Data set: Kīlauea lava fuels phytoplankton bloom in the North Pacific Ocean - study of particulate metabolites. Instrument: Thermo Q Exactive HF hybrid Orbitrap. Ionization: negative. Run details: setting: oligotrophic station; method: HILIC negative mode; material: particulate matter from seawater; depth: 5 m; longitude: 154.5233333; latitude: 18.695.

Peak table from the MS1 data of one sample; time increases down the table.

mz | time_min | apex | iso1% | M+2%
134.9809 | 15.55 | 2.0e5 | - | -
120.9537 | 15.55 | 7.3e4 | - | -
133.0173 | 15.56 | 9.3e4 | - | -
149.9619 | 15.56 | 8.4e4 | - | -
129.0547 | 15.56 | 7.0e4 | - | -
212.8725 | 15.56 | 6.4e4 | - | -
98.0236 | 15.58 | 1.1e5 | - | -
227.8815 | 15.58 | 1.0e5 | - | -
120.0557 | 15.58 | 7.9e4 | - | -
164.9381 | 15.58 | 6.7e4 | - | -
288.3511 | 15.58 | 5.6e4 | - | -
98.9657 | 15.59 | 2.6e5 | - | -
88.9869 | 15.61 | 3.1e5 | - | -
128.9670 | 15.64 | 9.8e4 | - | -
386.8166 | 15.64 | 9.4e4 | - | -
165.9351 | 15.66 | 5.7e4 | - | -
224.8869 | 15.66 | 5.1e4 | - | -
89.0233 | 15.67 | 7.1e4 | - | -
227.7194 | 15.69 | 1.3e5 | - | -
228.0700 | 15.69 | 1.1e5 | - | -
174.9406 | 15.69 | 8.2e4 | - | -
337.8343 | 15.72 | 1.4e5 | - | -
322.8301 | 15.73 | 1.6e5 | - | -
235.8707 | 15.73 | 1.1e5 | - | -
396.8045 | 15.73 | 7.2e4 | - | -
105.9349 | 15.73 | 7.0e4 | - | -
214.0804 | 15.75 | 2.6e5 | - | -
398.8042 | 15.75 | 7.7e4 | - | -
212.8342 | 15.75 | 5.8e4 | - | -
316.8275 | 15.76 | 1.4e5 | - | -
284.8551 | 15.76 | 1.1e5 | - | -
171.1384 | 15.76 | 9.3e4 | - | -
85.0283 | 15.76 | 6.7e4 | - | -
176.9562 | 15.78 | 7.8e4 | - | -
284.2682 | 15.78 | 7.0e4 | - | -
157.0116 | 15.78 | 6.5e4 | - | -
314.8295 | 15.80 | 1.9e5 | - | -
319.8284 | 15.80 | 1.3e5 | - | -
134.9597 | 15.80 | 7.5e4 | - | -
318.8272 | 15.81 | 2.3e5 | - | -
